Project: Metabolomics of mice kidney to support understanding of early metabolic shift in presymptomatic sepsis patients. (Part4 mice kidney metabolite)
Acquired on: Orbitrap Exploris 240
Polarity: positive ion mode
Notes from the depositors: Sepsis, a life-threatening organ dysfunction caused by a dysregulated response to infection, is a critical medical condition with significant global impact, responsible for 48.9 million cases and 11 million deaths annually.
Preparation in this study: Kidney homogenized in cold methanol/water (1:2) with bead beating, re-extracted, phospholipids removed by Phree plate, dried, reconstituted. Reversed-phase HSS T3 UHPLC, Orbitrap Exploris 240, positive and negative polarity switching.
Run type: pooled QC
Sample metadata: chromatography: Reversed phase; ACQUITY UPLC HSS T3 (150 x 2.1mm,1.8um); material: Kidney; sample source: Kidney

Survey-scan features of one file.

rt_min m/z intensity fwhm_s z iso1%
9.26 318.244 3.6e5 3 - -
9.26 946.578 3.1e5 8 3 113
9.26 949.106 2.9e5 8 - -
9.27 183.174 2.0e6 4 - -
9.27 886.290 1.4e6 11 - -
9.27 787.760 1.3e6 10 3 146
9.27 709.485 1.3e6 7 1 39
9.27 292.248 1.1e6 4 - -
9.27 709.135 1.1e6 9 - -
9.27 945.443 1.1e6 4 - -
9.27 746.352 1.0e6 7 - -
9.27 747.878 8.9e5 9 1 57
9.27 711.881 6.9e5 5 - -
9.27 835.626 6.4e5 9 - -
9.27 945.243 6.2e5 7 - -
9.27 837.564 5.4e5 7 - -
9.27 203.086 4.6e5 7 - -
9.27 887.539 4.4e5 9 - -
9.27 887.791 4.4e5 9 - -
9.27 109.101 4.2e5 5 - -
9.27 95.085 4.1e5 5 - -
9.27 792.089 3.6e5 6 - -
9.27 836.743 2.9e5 5 - -
9.27 310.238 2.9e5 3 - -
9.27 301.218 2.9e5 3 - -
9.28 787.816 1.6e6 12 3 114
9.28 945.377 1.1e6 6 - -
9.28 747.667 8.8e5 11 1 40
9.28 789.038 7.5e5 6 - -
9.28 749.558 7.0e5 6 1 57
9.28 835.508 6.7e5 7 - -
9.28 749.456 6.7e5 5 1 31
9.28 749.612 6.3e5 7 - -
9.28 712.032 6.1e5 3 - -
9.28 746.982 6.1e5 5 1 55
9.28 749.401 5.9e5 11 - -
9.28 886.105 5.6e5 9 2 121
9.28 837.685 4.6e5 4 - -
9.28 837.388 4.6e5 12 - -
9.28 887.852 4.4e5 9 - -
9.28 792.200 3.7e5 12 - -
9.28 790.648 3.5e5 7 3 169
9.28 713.131 2.7e5 8 - -
9.28 419.316 2.4e5 28 - -
9.30 268.227 1.1e6 4 - -
9.30 191.179 9.7e5 4 - -
9.30 834.686 6.3e5 6 - -
9.30 887.731 5.3e5 7 - -
9.30 790.812 4.5e5 10 - -
9.30 745.612 4.2e5 16 - -
9.30 233.190 4.0e5 3 - -
9.30 676.605 3.7e5 9 - -
9.30 675.748 3.4e5 15 - -
9.30 792.033 3.2e5 6 - -
9.30 746.246 3.0e5 11 - -
9.31 746.774 1.3e6 9 - -
9.31 835.569 5.3e5 5 - -
9.31 887.665 5.2e5 9 - -
9.31 835.391 5.2e5 12 - -
9.31 712.181 3.5e5 11 - -
9.32 675.558 7.6e5 11 - -
9.32 373.306 6.0e5 3 - -
9.32 946.643 3.1e5 10 - -
9.33 946.841 5.1e5 10 - -
9.33 835.745 4.4e5 4 - -
9.33 791.033 4.1e5 12 - -
9.33 836.803 3.3e5 5 - -
9.33 712.080 2.8e5 5 - -
9.33 712.233 2.7e5 5 - -
9.34 531.258 6.1e5 4 - -
9.34 429.319 5.7e5 3 - -
9.35 745.717 2.7e5 5 - -
9.35 745.560 2.4e5 5 - -
9.36 387.274 4.9e5 9 - -
9.36 786.980 4.0e5 6 - -
9.40 676.421 2.9e5 9 - -
9.40 747.507 2.5e5 5 - -
9.41 548.347 1.7e6 3 1 25
9.41 405.285 8.8e5 5 - -
9.41 344.226 3.8e5 9 - -
9.41 473.345 3.5e5 3 - -
9.43 422.311 1.8e6 5 1 26
9.43 271.190 4.1e5 4 - -
9.43 719.445 2.7e5 4 2 104
9.44 267.268 5.3e5 12 - -
9.44 407.294 3.2e5 11 - -
9.44 416.354 2.8e5 9 - -
9.45 390.358 8.5e5 11 - -
9.45 402.339 5.6e5 10 1 25
9.45 697.432 4.3e5 5 2 87
9.46 371.327 1.0e6 4 1 27
9.47 592.373 1.5e6 4 1 29
9.47 675.419 7.4e5 6 2 80
9.48 653.406 9.6e5 5 2 65
9.48 391.361 2.4e5 9 - -
9.50 631.393 1.2e6 5 2 67
9.51 609.380 1.4e6 7 2 71
9.52 587.367 1.7e6 7 2 75
9.52 556.442 1.7e6 4 1 33
9.52 636.399 1.3e6 4 1 32
